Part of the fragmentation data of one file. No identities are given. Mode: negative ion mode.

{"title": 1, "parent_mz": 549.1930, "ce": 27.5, "mz": [549.1929, 531.1817, 281.2485, 266.9383, 248.9258, 210.9105, 196.8950, 194.9158, 193.9078, 181.9085, 180.9004, 179.8923, 178.8843, 164.9958, 164.9050, 163.8968, 116.9286, 115.9209, 110.9856, 100.9337, 99.9259, 78.9591], "intensity": [100, 4, 5, 5, 4, 8, 63, 18, 39, 9, 16, 22, 15, 4, 11, 4, 14, 13, 13, 11, 23, 75]}

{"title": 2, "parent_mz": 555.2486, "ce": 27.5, "mz": [555.2482, 116.9287, 96.9602, 85.0296], "intensity": [42, 14, 100, 5]}

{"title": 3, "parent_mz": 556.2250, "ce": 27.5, "mz": [61.9883], "intensity": [100]}

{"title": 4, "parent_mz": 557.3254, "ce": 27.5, "mz": [310.2567, 303.0995, 92.9519, 69.6729, 69.6690], "intensity": [35, 30, 31, 51, 100]}

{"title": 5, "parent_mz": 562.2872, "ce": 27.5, "mz": [61.9883], "intensity": [100]}

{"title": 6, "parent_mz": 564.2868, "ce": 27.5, "mz": [514.2941, 278.2206, 277.2175, 152.9960, 78.9591], "intensity": [33, 13, 100, 4, 9]}

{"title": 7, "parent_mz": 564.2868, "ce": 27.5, "mz": [514.2940, 503.3006, 278.2206, 277.2174, 236.0688, 152.9960, 78.9591], "intensity": [71, 7, 11, 100, 10, 9, 31]}

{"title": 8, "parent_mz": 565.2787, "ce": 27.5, "mz": [370.6183, 293.2115, 211.9072, 116.8630, 98.2105, 88.2346, 84.5795, 70.3337, 70.3304], "intensity": [57, 60, 50, 56, 60, 55, 52, 83, 100]}

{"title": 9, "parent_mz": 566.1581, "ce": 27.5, "mz": [61.9883], "intensity": [100]}

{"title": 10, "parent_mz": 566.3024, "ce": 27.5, "mz": [516.3098, 280.2371, 279.2331, 78.9591], "intensity": [32, 10, 100, 7]}

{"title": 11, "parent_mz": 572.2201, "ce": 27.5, "mz": [61.9883], "intensity": [100]}

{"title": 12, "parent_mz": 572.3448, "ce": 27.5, "mz": [447.2534, 293.2490, 279.2328, 253.0936, 103.0151, 78.9591, 59.0138], "intensity": [7, 100, 39, 12, 23, 8, 29]}

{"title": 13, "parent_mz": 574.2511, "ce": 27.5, "mz": [61.9883], "intensity": [100]}

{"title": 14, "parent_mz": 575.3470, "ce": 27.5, "mz": [518.3259, 293.2490, 78.9592], "intensity": [33, 100, 6]}

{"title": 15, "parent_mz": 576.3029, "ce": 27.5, "mz": [279.2335, 61.9883], "intensity": [7, 100]}

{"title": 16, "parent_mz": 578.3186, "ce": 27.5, "mz": [80.9653, 61.9884], "intensity": [4, 100]}

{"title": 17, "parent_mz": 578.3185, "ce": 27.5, "mz": [504.3102, 279.2343, 78.9590, 61.9883], "intensity": [10, 6, 8, 100]}

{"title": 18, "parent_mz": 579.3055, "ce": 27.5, "mz": [61.9883], "intensity": [100]}

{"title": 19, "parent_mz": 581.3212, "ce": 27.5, "mz": [61.9883], "intensity": [100]}

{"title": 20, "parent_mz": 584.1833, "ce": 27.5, "mz": [61.9883], "intensity": [100]}

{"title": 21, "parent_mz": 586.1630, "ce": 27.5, "mz": [61.9883], "intensity": [100]}

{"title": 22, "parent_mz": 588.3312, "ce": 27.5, "mz": [588.3305, 514.2937, 277.2174, 236.0693, 152.9960, 78.9591, 59.0138], "intensity": [5, 52, 100, 7, 9, 26, 81]}

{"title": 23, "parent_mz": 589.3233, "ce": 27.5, "mz": [75.0088], "intensity": [100]}

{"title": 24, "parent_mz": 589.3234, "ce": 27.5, "mz": [75.0088], "intensity": [100]}

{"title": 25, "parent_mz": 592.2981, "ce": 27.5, "mz": [61.9883], "intensity": [100]}

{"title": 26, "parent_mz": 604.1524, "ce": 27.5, "mz": [61.9883], "intensity": [100]}

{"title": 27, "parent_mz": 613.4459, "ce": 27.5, "mz": [613.4448, 317.2100, 295.2281, 277.2173, 171.1027], "intensity": [68, 43, 100, 43, 39]}

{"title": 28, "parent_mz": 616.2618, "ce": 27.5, "mz": [61.9883], "intensity": [100]}

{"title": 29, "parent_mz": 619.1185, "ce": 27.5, "mz": [269.0665, 197.0457, 96.9602, 78.9591], "intensity": [5, 5, 100, 5]}

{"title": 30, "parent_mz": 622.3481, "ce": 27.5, "mz": [534.2585, 502.2350, 103.0151, 59.0139], "intensity": [4, 6, 85, 100]}

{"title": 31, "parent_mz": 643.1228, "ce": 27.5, "mz": [435.3334, 353.1748, 156.2263, 118.7557, 112.1956, 109.3532, 98.2196, 77.7840, 70.1310, 51.0755], "intensity": [38, 38, 37, 32, 31, 33, 39, 38, 100, 32]}

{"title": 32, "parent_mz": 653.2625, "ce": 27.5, "mz": [622.2412, 621.2343, 589.2104, 385.1403, 354.1167, 353.1145, 325.1191, 321.0882, 293.0936, 279.0777, 278.0689, 267.0770, 266.0702, 265.0978, 252.0908, 251.0826, 241.1336, 239.0824, 238.0756, 226.1117, 218.0465, 160.0406], "intensity": [7, 47, 12, 11, 5, 100, 7, 77, 11, 25, 7, 6, 8, 9, 5, 7, 13, 11, 11, 5, 5, 13]}

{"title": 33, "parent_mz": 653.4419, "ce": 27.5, "mz": [653.4407, 454.3945, 247.9019, 145.0302, 101.0247, 89.0247, 71.0136, 70.9706, 61.9882, 59.0136], "intensity": [100, 2, 2, 6, 2, 2, 3, 4, 3, 4]}

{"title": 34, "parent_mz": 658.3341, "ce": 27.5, "mz": [141.0171, 59.0138], "intensity": [69, 100]}

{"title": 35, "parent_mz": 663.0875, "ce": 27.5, "mz": [96.9602], "intensity": [100]}

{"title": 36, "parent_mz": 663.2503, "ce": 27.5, "mz": [235.0436, 171.0817, 79.9573], "intensity": [100, 13, 9]}

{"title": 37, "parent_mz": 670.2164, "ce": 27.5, "mz": [628.2117, 627.2101, 595.1847, 552.1957, 551.1942, 540.1661, 495.1680, 481.1501, 452.1481], "intensity": [17, 100, 7, 7, 46, 4, 17, 9, 5]}

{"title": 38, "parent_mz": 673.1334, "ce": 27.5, "mz": [599.3027, 571.1858, 559.5557, 269.0479, 223.1344, 211.1346, 209.1181, 171.1027, 167.1006, 71.0139, 61.9883, 59.0135, 52.8945], "intensity": [32, 34, 35, 33, 61, 78, 100, 68, 29, 50, 44, 31, 29]}

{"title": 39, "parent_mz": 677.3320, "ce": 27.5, "mz": [515.6027, 371.4180, 267.9687, 251.2729, 225.0075, 224.7683, 211.1346, 191.0190, 171.1025, 85.0295], "intensity": [36, 36, 35, 29, 32, 31, 71, 51, 51, 100]}

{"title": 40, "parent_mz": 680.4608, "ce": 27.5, "mz": [61.9883], "intensity": [100]}

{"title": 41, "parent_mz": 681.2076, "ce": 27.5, "mz": [317.0711, 120.9967], "intensity": [7, 100]}

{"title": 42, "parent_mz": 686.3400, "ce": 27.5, "mz": [61.9883], "intensity": [100]}

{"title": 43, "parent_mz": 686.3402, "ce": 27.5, "mz": [61.9883], "intensity": [100]}

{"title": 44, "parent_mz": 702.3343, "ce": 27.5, "mz": [61.9883], "intensity": [100]}

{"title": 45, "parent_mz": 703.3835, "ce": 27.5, "mz": [522.4395, 492.2790, 436.7657, 407.9617, 245.7343, 171.1031, 105.0597, 101.9856, 83.8694, 59.9614], "intensity": [72, 79, 77, 81, 65, 100, 76, 77, 59, 63]}

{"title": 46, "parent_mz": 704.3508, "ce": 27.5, "mz": [61.9884], "intensity": [100]}

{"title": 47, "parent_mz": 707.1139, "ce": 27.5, "mz": [96.9602], "intensity": [100]}

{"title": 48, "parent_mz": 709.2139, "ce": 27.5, "mz": [628.2137, 627.2104, 617.1660, 595.1880, 552.1967, 551.1944, 495.1669, 481.1497], "intensity": [17, 100, 5, 6, 5, 34, 12, 5]}

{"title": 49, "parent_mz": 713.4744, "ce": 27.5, "mz": [713.4743, 677.4982, 179.0351, 83.0503], "intensity": [100, 3, 1, 1]}

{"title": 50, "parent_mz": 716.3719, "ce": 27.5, "mz": [61.9883], "intensity": [100]}

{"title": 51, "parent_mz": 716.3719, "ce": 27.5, "mz": [61.9884], "intensity": [100]}

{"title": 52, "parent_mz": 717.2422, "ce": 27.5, "mz": [717.2421, 657.2196, 600.2160, 599.2151, 571.1841, 567.1887, 544.1594, 539.1937, 513.1758, 512.1711, 511.1616, 510.1525, 497.1454, 496.1375, 61.9883, 59.0138], "intensity": [76, 16, 5, 34, 10, 14, 5, 4, 8, 4, 8, 5, 9, 18, 86, 100]}

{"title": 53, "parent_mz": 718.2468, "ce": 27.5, "mz": [718.2467, 161.0246, 135.0454, 133.0297, 113.0245, 85.0295, 71.0139, 59.0138], "intensity": [31, 100, 6, 37, 7, 5, 4, 5]}

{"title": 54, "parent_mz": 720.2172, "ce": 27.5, "mz": [61.9883], "intensity": [100]}

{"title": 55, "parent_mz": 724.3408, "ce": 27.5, "mz": [61.9884], "intensity": [100]}

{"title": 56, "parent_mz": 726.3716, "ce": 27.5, "mz": [61.9883], "intensity": [100]}

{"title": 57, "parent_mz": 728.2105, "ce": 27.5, "mz": [61.9883], "intensity": [100]}

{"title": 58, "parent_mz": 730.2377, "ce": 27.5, "mz": [730.2371, 614.2166, 601.1918, 526.1522, 295.7003, 288.1396, 137.1650, 123.0475, 70.9716, 61.9883], "intensity": [100, 3, 4, 2, 2, 2, 2, 2, 2, 3]}

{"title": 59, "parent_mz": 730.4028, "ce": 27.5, "mz": [61.9884], "intensity": [100]}

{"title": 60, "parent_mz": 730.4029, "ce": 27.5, "mz": [61.9883], "intensity": [100]}

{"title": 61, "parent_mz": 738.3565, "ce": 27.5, "mz": [61.9884], "intensity": [100]}

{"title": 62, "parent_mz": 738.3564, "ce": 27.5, "mz": [61.9883], "intensity": [100]}

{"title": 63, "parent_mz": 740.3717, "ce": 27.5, "mz": [61.9883], "intensity": [100]}

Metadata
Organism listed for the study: Leonurus japonicus
Instrument: Q Exactive
Project: Reference metabolome of Leonurus japonicus, several tissues, redundant spectra removed
